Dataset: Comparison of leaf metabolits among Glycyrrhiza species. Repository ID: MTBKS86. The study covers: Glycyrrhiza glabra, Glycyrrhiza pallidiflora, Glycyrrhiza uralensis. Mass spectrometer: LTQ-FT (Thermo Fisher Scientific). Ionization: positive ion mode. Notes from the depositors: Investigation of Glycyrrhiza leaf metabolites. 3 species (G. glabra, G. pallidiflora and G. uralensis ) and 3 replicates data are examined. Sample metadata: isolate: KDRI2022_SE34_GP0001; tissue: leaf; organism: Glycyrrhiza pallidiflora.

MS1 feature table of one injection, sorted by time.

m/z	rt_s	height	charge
309.998	3005	2.3e5	-
609.281	3007	9.4e5	1
810.417	3007	3.7e5	2
308.001	3007	2.5e5	-
609.257	3007	2.0e5	-
810.373	3007	1.2e5	2
609.290	3023	1.8e6	1
1123.724	3023	2.0e5	1
304.645	3023	1.4e5	-
1101.729	3023	1.3e5	1
810.437	3027	8.2e5	2
1123.680	3060	2.0e5	1
609.257	3060	1.8e5	-
810.373	3060	1.2e5	-
610.285	3078	3.7e5	-
810.875	3079	1.0e5	1
1101.698	3097	1.2e5	-
810.400	3099	1.4e5	2
810.430	3101	6.0e5	-
610.293	3101	3.1e5	-
304.643	3101	1.0e5	2
609.281	3172	1.5e6	-
810.417	3172	5.0e5	2
